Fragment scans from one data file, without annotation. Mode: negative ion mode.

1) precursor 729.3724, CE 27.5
[223.134] 999
[209.118] 797
[459.226] 171
[227.129] 163
[205.124] 101
[195.139] 100
[253.093] 100
[61.987] 86
[59.013] 84
[210.122] 66
[224.138] 59
[71.013] 54
[235.082] 42
[163.112] 40
[101.023] 39
[211.134] 38
[125.024] 36
[179.144] 36
[89.023] 35
[167.107] 35
[201.113] 35
[83.049] 34
[96.959] 29
[460.229] 28
[165.128] 21
[651.338] 21
[69.033] 20

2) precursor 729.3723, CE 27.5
[209.118] 999
[223.134] 491
[227.129] 164
[253.093] 104
[201.113] 66
[210.122] 57
[59.013] 47
[83.049] 46
[195.139] 45
[459.224] 44
[205.123] 41
[163.113] 35
[445.210] 35
[71.013] 34
[61.987] 31
[235.082] 31
[101.024] 27
[309.208] 27
[89.023] 24
[165.128] 24
[211.134] 24
[224.137] 24
[651.340] 24

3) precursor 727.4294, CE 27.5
[171.102] 999
[277.218] 499
[59.013] 137
[253.093] 48
[278.221] 43
[172.106] 42
[407.193] 36

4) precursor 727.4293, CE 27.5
[277.218] 999
[171.102] 875
[59.013] 219
[278.221] 87
[253.093] 75
[172.106] 37
[235.083] 36
[101.023] 22
[71.013] 21

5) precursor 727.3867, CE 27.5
[147.117] 999
[233.119] 82
[295.244] 75
[173.097] 74
[313.145] 51
[148.121] 46
[339.234] 43
[343.155] 41
[321.222] 35
[109.029] 31
[185.097] 30
[331.157] 30
[203.108] 28
[191.108] 26
[149.060] 25
[295.135] 24
[325.146] 24
[361.167] 24
[70.065] 21
[175.076] 21
[93.034] 20

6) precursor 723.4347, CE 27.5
[209.118] 999
[277.218] 970
[211.134] 660
[293.213] 425
[227.129] 343
[253.093] 201
[278.221] 92
[199.134] 86
[59.013] 75
[71.013] 74
[101.024] 64
[210.122] 64
[235.083] 63
[463.220] 60
[83.049] 49
[89.023] 48
[183.139] 47
[212.137] 43
[163.112] 38
[275.202] 37
[723.431] 37
[294.216] 34
[195.139] 33
[447.225] 32
[165.128] 29
[113.024] 27
[228.132] 26
[161.045] 25
[223.134] 25
[445.207] 25

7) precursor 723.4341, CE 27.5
[277.218] 999
[209.118] 778
[227.129] 99
[278.221] 94
[253.093] 92
[235.083] 52
[59.013] 48
[210.122] 45
[83.049] 36
[71.013] 35
[101.024] 31
[163.113] 26
[89.023] 22

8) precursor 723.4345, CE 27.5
[209.118] 999
[277.218] 472
[227.129] 106
[253.093] 77
[210.122] 68
[278.221] 48
[83.049] 45
[163.112] 33
[59.013] 27
[71.013] 21
[165.128] 20

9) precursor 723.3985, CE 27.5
[501.324] 999
[59.013] 310
[502.327] 171
[723.401] 131
[61.987] 44
[663.376] 20

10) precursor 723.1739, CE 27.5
[289.072] 999
[161.024] 643
[271.062] 613
[177.019] 543
[125.024] 475
[723.172] 444
[571.126] 418
[137.024] 344
[109.029] 336
[433.094] 296
[553.116] 243
[123.044] 219
[245.082] 210
[451.104] 195
[203.071] 182
[133.029] 166
[419.080] 158
[229.051] 150
[151.040] 141
[205.051] 132
[339.052] 113
[161.060] 106
[93.034] 91
[187.040] 91
[301.000] 91
[572.129] 91
[290.075] 89
[145.029] 85
[179.035] 85
[189.019] 84
[164.011] 83
[149.023] 77
[165.019] 77
[159.044] 71
[323.057] 68
[83.013] 65

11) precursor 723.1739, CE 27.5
[289.073] 999
[125.024] 663
[161.024] 632
[271.062] 579
[571.126] 457
[177.019] 447
[723.174] 405
[553.115] 353
[109.029] 317
[137.024] 316
[123.044] 230
[433.094] 225
[229.051] 221
[451.105] 218
[245.083] 212
[133.029] 166
[151.040] 166
[203.071] 147
[419.078] 134
[341.066] 132
[205.051] 129
[57.033] 122
[161.060] 118
[299.057] 100
[189.019] 96
[149.024] 93
[572.126] 93
[459.076] 90
[281.047] 87
[187.040] 86
[93.034] 84
[179.034] 83
[165.019] 80
[407.079] 80
[290.077] 78
[435.110] 76

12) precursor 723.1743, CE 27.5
[289.073] 999
[271.062] 604
[161.024] 583
[177.019] 501
[723.172] 393
[571.126] 388
[137.024] 371
[125.024] 368
[109.029] 315
[433.093] 268
[245.082] 250
[553.115] 241
[269.046] 181
[229.050] 177
[451.104] 169
[123.044] 167
[203.071] 159
[419.078] 148
[205.050] 123
[151.040] 113
[133.029] 107
[179.035] 90
[339.052] 85
[149.024] 83
[93.033] 77
[161.060] 74
[290.077] 70
[187.040] 66
[189.019] 65
[572.132] 64
[97.029] 63
[83.013] 62
[323.057] 61
[165.019] 60
[299.057] 60
[459.074] 60

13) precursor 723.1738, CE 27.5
[125.024] 999
[407.078] 559
[289.073] 406
[161.024] 298
[137.024] 184
[57.033] 149
[451.105] 149
[109.029] 140
[177.019] 135
[577.137] 124
[571.125] 122
[271.062] 112
[175.040] 105
[287.057] 95
[123.044] 93
[245.082] 88
[425.089] 88
[151.040] 83
[255.030] 83
[203.071] 73
[408.081] 68
[187.040] 62
[161.060] 58
[165.019] 57
[145.029] 56
[245.046] 55
[553.115] 55
[229.051] 54
[159.045] 49
[243.031] 48
[723.176] 48
[133.029] 47
[164.011] 47
[205.051] 47
[433.094] 46
[256.037] 43

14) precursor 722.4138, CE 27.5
[61.987] 999

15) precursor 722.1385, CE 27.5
[301.000] 999
[722.138] 226
[302.003] 74
[275.020] 68
[134.037] 57
[229.014] 54
[125.024] 47
[245.009] 47
[299.991] 47
[273.005] 39
[257.010] 36
[201.019] 29
[185.024] 28
[145.029] 27
[283.997] 27
[173.024] 25
[289.072] 23
[161.024] 21
[528.079] 21
[217.015] 20

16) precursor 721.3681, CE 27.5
[209.118] 999
[71.013] 937
[207.103] 343
[61.987] 341
[225.113] 311
[169.014] 244
[125.024] 231
[171.102] 218
[109.065] 129
[227.129] 122
[163.112] 117
[253.094] 107
[59.013] 103
[461.203] 85
[255.067] 83
[83.049] 80
[658.357] 77
[201.114] 76
[101.024] 61
[97.029] 60
[123.008] 57
[210.122] 54
[181.123] 52
[89.024] 51
[73.028] 48
[689.340] 47
[85.028] 44
[671.330] 42
[151.003] 41
[99.008] 38
[313.058] 38
[465.067] 38
[88.987] 37
[113.023] 35
[243.124] 35
[161.045] 34

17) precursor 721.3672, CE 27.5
[397.136] 999
[263.202] 630
[61.987] 361
[415.147] 320
[59.013] 295
[71.013] 273
[101.024] 237
[89.023] 209
[125.024] 135
[113.023] 105
[398.141] 97
[235.082] 96
[87.008] 62
[264.206] 57
[78.958] 56
[161.045] 56
[85.028] 55
[119.034] 50
[97.029] 45
[73.028] 44
[305.088] 41
[143.034] 39
[179.056] 37
[661.343] 34
[287.078] 31
[72.992] 29
[58.005] 26
[209.118] 26
[95.013] 24
[253.095] 24
[416.149] 22
[83.013] 20

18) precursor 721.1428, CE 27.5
[419.042] 999
[575.084] 736
[178.998] 526
[151.003] 504
[721.141] 438
[125.024] 298
[583.110] 297
[169.014] 225
[363.052] 209
[107.013] 198
[553.100] 192
[391.046] 182
[409.057] 181
[557.074] 157
[193.014] 143
[137.024] 139
[420.045] 119
[576.088] 113
[565.098] 110
[229.050] 108
[351.052] 108
[83.013] 99
[257.045] 99
[243.030] 97
[227.036] 90
[350.043] 89
[401.029] 89
[437.052] 88
[367.047] 81
[211.041] 79
[167.035] 78
[201.055] 78
[215.035] 71
[205.014] 69
[65.002] 66
[281.046] 65

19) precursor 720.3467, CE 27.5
[61.987] 999

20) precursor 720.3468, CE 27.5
[657.350] 999
[658.354] 207
[125.024] 150
[169.014] 146
[123.008] 120
[688.328] 103
[61.987] 88
[151.003] 85
[209.118] 62
[197.118] 61
[139.003] 38
[140.011] 32
[107.013] 30
[210.122] 30
[627.336] 26
[71.013] 24
[198.121] 23
[59.013] 22
[111.008] 20
[168.006] 20

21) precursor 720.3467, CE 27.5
[61.987] 999

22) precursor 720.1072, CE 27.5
[657.111] 999
[169.014] 515
[313.057] 448
[125.024] 397
[328.023] 361
[329.031] 351
[313.000] 342
[314.008] 252
[658.115] 169
[343.047] 164
[61.987] 141
[297.976] 139
[298.984] 117
[107.013] 71
[285.005] 64
[123.008] 61
[491.086] 54
[270.989] 41
[151.003] 37
[71.013] 33
[315.013] 31
[211.024] 29
[299.992] 29
[314.059] 27
[168.006] 24
[170.017] 24
[330.034] 24
[269.981] 22

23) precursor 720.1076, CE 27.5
[546.090] 999
[436.090] 980
[163.003] 856
[558.090] 715
[301.000] 599
[209.009] 549
[418.079] 503
[274.037] 400
[165.019] 387
[139.003] 321
[137.024] 271
[316.047] 269
[275.019] 267
[95.013] 265
[190.998] 262
[530.096] 240
[544.075] 224
[154.998] 198
[111.008] 195
[125.024] 193
[208.001] 192
[229.015] 178
[230.046] 165
[574.086] 165
[206.994] 162
[83.013] 150
[547.092] 111
[584.068] 108
[161.024] 103
[164.011] 100
[256.025] 98
[157.014] 97
[520.111] 97
[203.035] 96
[250.011] 96
[201.019] 92

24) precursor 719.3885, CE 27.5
[209.118] 999
[273.171] 859
[253.093] 112
[227.129] 109
[61.987] 74
[274.175] 67
[210.122] 66
[169.014] 46
[83.049] 44
[125.024] 44
[163.112] 37
[235.083] 34
[59.013] 32
[71.013] 31
[165.128] 31
[101.024] 28
[125.096] 28
[191.107] 26
[83.013] 24
[89.023] 22
[465.288] 21
[113.024] 20
[171.102] 20

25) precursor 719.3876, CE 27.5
[211.134] 999
[61.987] 729
[273.171] 696
[197.118] 388
[239.129] 386
[227.129] 336
[207.103] 299
[253.093] 176
[199.134] 156
[59.013] 119
[209.118] 113
[183.139] 89
[71.013] 70
[101.023] 65
[271.155] 64
[163.112] 63
[274.175] 63
[212.137] 61
[97.028] 55
[185.118] 50
[719.392] 43
[433.210] 41
[89.023] 40
[235.082] 38
[179.107] 34
[463.219] 34
[169.123] 32
[447.223] 32
[69.033] 30
[113.024] 30
[125.096] 28
[255.233] 26
[483.275] 26
[228.132] 25
[198.122] 24
[240.133] 23

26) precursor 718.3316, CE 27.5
[61.987] 999
[211.134] 31

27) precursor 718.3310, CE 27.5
[61.987] 999
[209.118] 20

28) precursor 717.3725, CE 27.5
[211.134] 999
[209.118] 592
[227.129] 97
[447.225] 79
[253.093] 66
[183.139] 60
[212.137] 59
[61.987] 35
[210.122] 34
[235.083] 34
[59.013] 25
[83.049] 25
[101.024] 24
[71.013] 20

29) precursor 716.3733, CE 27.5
[61.987] 999

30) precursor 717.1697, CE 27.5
[125.024] 999
[169.014] 902
[717.169] 901
[565.157] 521
[123.008] 290
[547.147] 250
[413.146] 162
[107.013] 142
[395.135] 120
[168.006] 109
[139.003] 85
[95.013] 79
[566.160] 74
[140.011] 73
[166.998] 69
[151.003] 62
[211.025] 52
[111.008] 51
[170.017] 43
[126.027] 40
[548.152] 37
[124.017] 34
[141.019] 33
[97.028] 32
[69.033] 31
[136.987] 30
[67.018] 25
[71.013] 25
[175.039] 23
[137.024] 22
[161.024] 22
[59.013] 21
[79.018] 21
[379.141] 21
[127.003] 20
[289.072] 20

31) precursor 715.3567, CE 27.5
[209.118] 999
[211.134] 470
[207.102] 230
[637.324] 152
[59.013] 130
[655.334] 119
[225.113] 112
[61.987] 111
[109.065] 91
[227.129] 69
[253.094] 67
[163.112] 65
[210.121] 64
[401.235] 64
[101.024] 53
[71.013] 51
[83.049] 47
[183.139] 42
[638.326] 34
[89.023] 32
[212.137] 29
[235.083] 28
[461.203] 28
[97.029] 24
[181.123] 24
[383.221] 24
[445.211] 24
[113.024] 23
[419.244] 23
[656.338] 23
[125.024] 22
[85.028] 21
[208.106] 21
[165.128] 20
[609.325] 20
[619.314] 20

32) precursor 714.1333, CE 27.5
[61.987] 999
[343.046] 23

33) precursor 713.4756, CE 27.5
[713.475] 999
[125.024] 86
[169.014] 84
[677.498] 24
[96.959] 16
[123.008] 14
[562.120] 14
[289.072] 11
[300.999] 11
[137.024] 10
[211.025] 9
[271.047] 9
[95.013] 7
[107.013] 7
[151.039] 7
[313.056] 7
[521.206] 7
[544.109] 7
[83.049] 6
[109.029] 6
[165.019] 6
[168.005] 6
[678.502] 6
[139.003] 5
[151.003] 5
[164.011] 5
[465.068] 5
[635.084] 5

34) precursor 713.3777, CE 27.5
[211.134] 999
[223.134] 721
[59.013] 146
[459.224] 118
[447.226] 74
[195.139] 72
[205.123] 64
[212.137] 64
[183.139] 61
[253.094] 57
[224.137] 44
[635.343] 40
[653.352] 40
[71.013] 33
[235.082] 32
[61.987] 28
[101.023] 27
[89.023] 26
[179.144] 26
[167.107] 25
[161.045] 21
[441.212] 21
[397.136] 20

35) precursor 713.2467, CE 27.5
[713.247] 999
[169.014] 311
[125.024] 262
[160.016] 221
[134.037] 216
[161.024] 179
[175.040] 157
[123.008] 127
[193.050] 112
[519.188] 78
[168.006] 63
[151.003] 60
[211.025] 56
[132.021] 53
[133.029] 51
[107.013] 42
[140.011] 41
[139.003] 39
[537.200] 39
[71.013] 34
[271.046] 31
[301.000] 31
[111.008] 27
[551.253] 27
[179.034] 26
[313.057] 26
[135.045] 24
[183.029] 23
[149.060] 19
[59.013] 18
[95.013] 18
[117.034] 18
[170.017] 18
[136.988] 17
[295.047] 16
[96.959] 15

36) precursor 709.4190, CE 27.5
[487.344] 999
[59.013] 339
[488.348] 180
[709.420] 85
[61.987] 35
[649.396] 24

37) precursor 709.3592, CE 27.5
[211.134] 999
[199.097] 342
[709.355] 201
[59.013] 132
[183.139] 113
[207.103] 109
[447.224] 108
[253.093] 103
[171.102] 99
[655.338] 94
[593.300] 91
[61.987] 89
[225.114] 89
[212.138] 81
[71.013] 74
[209.118] 70
[611.309] 65
[435.189] 59
[125.024] 56
[109.065] 54
[637.326] 52
[235.083] 50
[101.023] 49
[401.233] 48
[641.358] 47
[73.029] 36
[87.008] 36
[375.218] 36
[78.958] 35
[169.014] 35
[417.177] 34
[629.321] 34
[97.029] 32
[125.060] 30
[163.112] 29
[224.813] 28

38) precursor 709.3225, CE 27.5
[211.134] 999
[183.139] 536
[209.118] 322
[61.987] 296
[199.097] 269
[59.013] 247
[71.013] 233
[253.093] 165
[207.103] 130
[235.082] 128
[709.319] 123
[447.224] 117
[227.129] 116
[171.102] 109
[611.308] 101
[673.338] 96
[89.023] 91
[655.341] 85
[109.065] 78
[463.222] 74
[375.218] 73
[225.112] 64
[181.086] 61
[165.128] 60
[293.211] 58
[629.320] 57
[637.332] 57
[113.024] 55
[166.070] 53
[125.942] 46

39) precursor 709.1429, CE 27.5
[709.143] 999
[169.014] 712
[125.024] 676
[193.986] 216
[61.987] 185
[123.008] 160
[209.118] 140
[168.006] 134
[601.085] 132
[313.057] 112
[171.102] 102
[194.993] 100
[107.013] 95
[152.011] 94
[449.074] 79
[59.013] 71
[108.021] 69
[487.346] 69
[71.013] 66
[151.004] 66
[166.998] 59
[95.013] 54
[211.134] 54
[139.003] 50
[237.040] 47
[109.029] 45
[124.017] 44
[227.130] 42
[137.024] 39
[140.011] 38
[465.065] 38
[618.089] 37
[69.033] 30
[111.008] 30
[153.019] 30
[211.024] 29

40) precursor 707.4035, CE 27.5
[485.328] 999
[59.012] 400
[61.987] 229
[707.405] 162
[486.332] 145
[455.316] 25
[645.383] 24
[647.380] 24
[71.013] 23

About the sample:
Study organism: Vernicia fordii
Mass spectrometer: Q Exactive
Dataset: Reference metabolome of Vernicia fordii, several tissues, redundant spectra removed
